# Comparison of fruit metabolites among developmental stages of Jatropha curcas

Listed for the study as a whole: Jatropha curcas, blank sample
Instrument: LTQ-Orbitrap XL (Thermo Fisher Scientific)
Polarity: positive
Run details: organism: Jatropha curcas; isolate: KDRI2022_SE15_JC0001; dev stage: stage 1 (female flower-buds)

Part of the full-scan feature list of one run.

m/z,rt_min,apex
406.207,18.23,2.6e5
344.228,18.23,2.5e5
193.086,18.23,2.0e5
245.186,18.23,1.4e5
390.175,18.23,1.2e5
653.129,18.26,2.0e5
605.147,18.26,2.0e5
883.229,18.26,1.6e5
331.573,18.26,1.2e5
183.065,18.26,1.1e5
711.312,18.26,1.0e5
311.060,18.26,8.8e4
621.121,18.26,8.5e4
607.123,18.26,8.2e4
1147.314,18.29,2.9e5
408.180,18.29,2.5e5
1182.351,18.29,1.5e5
737.171,18.29,1.3e5
871.266,18.31,1.7e5
289.070,18.34,2.4e5
988.323,18.34,1.5e5
419.191,18.34,8.9e4
257.138,18.37,5.9e5
436.217,18.37,2.3e5
318.202,18.37,1.9e5
165.055,18.37,1.1e5
288.192,18.37,9.6e4
307.102,18.37,9.5e4
263.139,18.37,8.8e4
295.165,18.39,2.7e5
360.213,18.39,1.6e5
438.103,18.39,1.5e5
397.071,18.39,1.0e5
332.218,18.42,6.9e5
1170.111,18.42,2.8e5
147.044,18.42,2.7e5
1031.266,18.42,1.9e5
1265.138,18.42,8.7e4
537.081,18.45,1.9e5
592.345,18.45,1.6e5
872.274,18.45,1.2e5
216.123,18.45,1.1e5
273.549,18.45,9.1e4
420.186,18.47,5.1e5
915.219,18.47,2.0e5
138.055,18.47,1.4e5
883.229,18.47,1.1e5
192.069,18.50,2.1e5
353.663,18.50,1.3e5
1138.121,18.53,3.1e5
701.165,18.53,1.0e5
361.089,18.53,1.0e5
409.071,18.56,3.5e5
147.042,18.56,1.2e5
408.179,18.58,2.7e5
668.109,18.58,2.5e5
939.234,18.58,2.1e5
288.191,18.58,1.8e5
201.112,18.58,9.8e4
389.239,18.61,3.8e5
1141.084,18.61,9.9e4
1109.095,18.61,9.8e4
1155.276,18.64,8.4e5
102.128,18.64,1.3e5
209.117,18.67,5.0e5
225.076,18.67,3.5e5
613.176,18.67,2.4e5
302.207,18.67,2.1e5
377.056,18.67,1.9e5
712.249,18.67,1.3e5
329.074,18.67,8.7e4
406.207,18.69,3.3e5
153.127,18.69,2.8e5
404.155,18.69,2.3e5
333.191,18.69,9.2e4
351.201,18.69,8.9e4
773.213,18.69,8.5e4
1083.266,18.72,1.0e5
174.055,18.75,3.5e5
759.275,18.75,3.1e5
193.049,18.75,1.9e5
185.081,18.75,1.4e5
217.049,18.75,1.3e5
347.133,18.75,1.0e5
568.308,18.75,9.4e4
265.154,18.78,2.3e5
424.082,18.78,1.8e5
392.074,18.78,1.4e5
893.213,18.78,9.0e4
619.092,18.80,5.0e5
867.213,18.80,4.7e5
376.100,18.80,3.4e5
637.103,18.80,3.3e5
654.130,18.80,1.9e5
546.160,18.80,1.7e5
399.176,18.80,1.6e5
819.219,18.80,1.5e5
707.229,18.80,1.4e5
378.076,18.80,1.4e5
130.159,18.80,1.0e5
146.060,18.80,8.5e4
724.255,18.80,8.5e4
516.171,18.80,8.5e4
193.049,18.83,6.3e5
595.165,18.83,4.3e5
354.118,18.83,2.5e5
595.144,18.83,1.7e5
346.197,18.83,1.5e5
541.281,18.83,1.3e5
372.129,18.83,1.1e5
318.097,18.83,1.0e5
641.171,18.86,5.0e5
1184.127,18.89,3.6e5
567.171,18.92,3.0e5
377.056,18.92,1.7e5
434.165,18.92,1.3e5
803.224,18.92,1.2e5
974.147,18.92,1.0e5
329.074,18.92,8.3e4
330.565,18.94,1.2e5
245.186,18.97,6.0e5
343.102,18.97,3.0e5
272.150,18.97,2.1e5
420.186,18.97,1.9e5
581.134,18.97,1.9e5
581.168,18.97,1.9e5
114.091,18.97,1.7e5
361.113,18.97,1.3e5
789.208,18.97,8.5e4
1161.293,18.99,6.1e5
141.091,18.99,2.0e5
338.181,18.99,1.9e5
400.218,18.99,1.7e5
603.132,18.99,1.3e5
159.102,18.99,9.5e4
406.207,19.02,5.0e5
227.128,19.02,4.4e5
388.254,19.02,1.9e5
123.044,19.02,1.4e5
581.175,19.02,1.1e5
679.259,19.05,2.2e5
361.050,19.05,2.0e5
651.129,19.05,1.2e5
1457.181,19.05,8.4e4
1128.137,19.07,6.0e5
423.179,19.07,3.2e5
139.039,19.07,2.8e5
1013.271,19.07,2.5e5
1401.191,19.07,2.1e5
165.055,19.07,1.3e5
139.038,19.07,1.0e5
895.203,19.07,8.3e4
941.089,19.10,5.4e5
407.055,19.10,1.1e5
909.208,19.10,8.3e4
773.213,19.12,3.1e5
1443.340,19.12,1.5e5
169.049,19.12,1.1e5
819.088,19.12,9.6e4
579.149,19.15,4.7e5
727.223,19.15,1.2e5
369.118,19.17,8.4e5
507.108,19.17,3.3e5
177.055,19.17,3.0e5
437.127,19.17,1.9e5
1028.484,19.17,1.1e5
393.151,19.17,9.2e4
437.153,19.20,4.0e5
437.131,19.20,3.7e5
437.159,19.20,2.8e5
805.255,19.20,2.7e5
897.239,19.20,1.8e5
315.086,19.20,1.3e5
357.097,19.20,1.1e5
454.170,19.20,1.0e5
895.264,19.20,1.0e5
285.076,19.20,8.8e4
1309.419,19.23,4.2e5
583.202,19.23,3.6e5
273.076,19.23,2.8e5
401.123,19.23,2.6e5
267.086,19.23,2.1e5
825.318,19.23,1.7e5
456.117,19.23,1.7e5
1326.446,19.23,1.5e5
1333.378,19.23,1.5e5
674.186,19.23,1.1e5
567.165,19.23,9.8e4
321.108,19.23,9.3e4
525.118,19.26,1.1e5
1073.241,19.29,6.8e5
1090.268,19.29,2.5e5
903.219,19.29,9.5e4
209.117,19.29,8.3e4
565.155,19.32,4.0e5
797.047,19.32,2.5e5
1103.179,19.32,2.2e5
1389.227,19.32,1.9e5
441.081,19.32,1.7e5
661.061,19.32,1.7e5
